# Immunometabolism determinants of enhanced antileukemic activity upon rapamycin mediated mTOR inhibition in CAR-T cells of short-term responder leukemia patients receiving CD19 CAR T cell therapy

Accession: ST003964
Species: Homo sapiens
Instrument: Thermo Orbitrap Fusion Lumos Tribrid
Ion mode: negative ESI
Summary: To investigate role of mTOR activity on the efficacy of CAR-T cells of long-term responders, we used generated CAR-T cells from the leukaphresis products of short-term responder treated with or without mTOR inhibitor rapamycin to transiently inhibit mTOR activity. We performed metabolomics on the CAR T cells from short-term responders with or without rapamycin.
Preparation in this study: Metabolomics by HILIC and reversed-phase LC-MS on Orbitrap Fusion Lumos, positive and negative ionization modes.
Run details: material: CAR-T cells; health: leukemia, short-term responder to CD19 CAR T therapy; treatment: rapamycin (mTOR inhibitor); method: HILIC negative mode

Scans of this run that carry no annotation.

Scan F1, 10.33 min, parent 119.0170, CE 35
strong (above 50% of base peak):
59.014

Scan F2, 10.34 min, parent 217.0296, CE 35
strong (above 50% of base peak):
59.014
weak (below 15%):
174.992

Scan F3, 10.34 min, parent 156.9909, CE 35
strong (above 50% of base peak):
59.014
weak (below 15%):
112.922

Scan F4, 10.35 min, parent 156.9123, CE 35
strong (above 50% of base peak):
59.014
weak (below 15%):
112.922

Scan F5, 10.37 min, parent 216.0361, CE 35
strong (above 50% of base peak):
59.014
medium (15-50%):
208.776, 112.957, 160.015, 65.048

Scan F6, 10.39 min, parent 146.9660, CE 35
strong (above 50% of base peak):
61.988

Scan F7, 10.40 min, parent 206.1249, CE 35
strong (above 50% of base peak):
124.122
weak (below 15%):
59.014

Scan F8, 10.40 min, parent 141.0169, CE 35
strong (above 50% of base peak):
59.014, 60.017

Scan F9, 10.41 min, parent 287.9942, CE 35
strong (above 50% of base peak):
59.014, 124.122
weak (below 15%):
206.124

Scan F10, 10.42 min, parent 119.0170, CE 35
strong (above 50% of base peak):
59.014

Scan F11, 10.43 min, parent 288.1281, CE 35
strong (above 50% of base peak):
124.122
medium (15-50%):
59.014
weak (below 15%):
206.125

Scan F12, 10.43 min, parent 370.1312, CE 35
strong (above 50% of base peak):
124.122
medium (15-50%):
206.125
weak (below 15%):
59.014, 141.017

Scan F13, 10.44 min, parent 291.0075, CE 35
strong (above 50% of base peak):
59.014, 127.001
medium (15-50%):
141.017

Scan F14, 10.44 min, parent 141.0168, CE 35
strong (above 50% of base peak):
59.014, 61.018
weak (below 15%):
60.017

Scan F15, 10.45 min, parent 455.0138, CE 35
strong (above 50% of base peak):
141.017, 127.001
medium (15-50%):
59.014
weak (below 15%):
209.004, 223.020, 291.007

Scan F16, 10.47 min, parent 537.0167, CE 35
strong (above 50% of base peak):
141.017, 127.001
medium (15-50%):
291.007
weak (below 15%):
209.004, 223.020, 305.023

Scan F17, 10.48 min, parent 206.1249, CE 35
strong (above 50% of base peak):
124.121
weak (below 15%):
59.014, 41.998

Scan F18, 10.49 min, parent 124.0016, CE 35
strong (above 50% of base peak):
41.998

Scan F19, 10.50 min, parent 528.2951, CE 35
strong (above 50% of base peak):
118.969
medium (15-50%):
116.972, 141.016, 282.975
weak (below 15%):
200.972, 201.025, 166.183

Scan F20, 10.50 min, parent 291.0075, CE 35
strong (above 50% of base peak):
59.014, 127.001
medium (15-50%):
128.004, 60.017, 142.020, 141.017

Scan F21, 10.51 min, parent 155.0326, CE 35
strong (above 50% of base peak):
59.014
medium (15-50%):
73.029

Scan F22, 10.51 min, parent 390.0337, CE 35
strong (above 50% of base peak):
59.014, 141.017, 143.021
medium (15-50%):
142.020, 144.024, 60.017, 61.018
weak (below 15%):
61.988, 143.991, 132.969, 354.875, 62.021

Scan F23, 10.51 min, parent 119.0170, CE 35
strong (above 50% of base peak):
59.014

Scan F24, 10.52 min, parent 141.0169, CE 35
strong (above 50% of base peak):
59.014

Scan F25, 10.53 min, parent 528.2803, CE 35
strong (above 50% of base peak):
118.969
medium (15-50%):
116.972, 141.017, 200.972
weak (below 15%):
201.026, 128.869, 429.273

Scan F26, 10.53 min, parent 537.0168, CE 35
strong (above 50% of base peak):
141.017, 127.001
medium (15-50%):
142.020, 128.004
weak (below 15%):
292.010, 209.004, 291.007, 223.020, 210.007, 224.023, 305.023, 306.026, 143.021, 60.017

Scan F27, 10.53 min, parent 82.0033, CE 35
strong (above 50% of base peak):
41.014
medium (15-50%):
52.030, 74.035, 62.938

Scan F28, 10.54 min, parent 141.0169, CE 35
strong (above 50% of base peak):
59.014, 60.017

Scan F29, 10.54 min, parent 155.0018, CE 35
strong (above 50% of base peak):
59.014
weak (below 15%):
73.029

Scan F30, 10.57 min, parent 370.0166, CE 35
strong (above 50% of base peak):
124.007
weak (below 15%):
206.010, 124.122
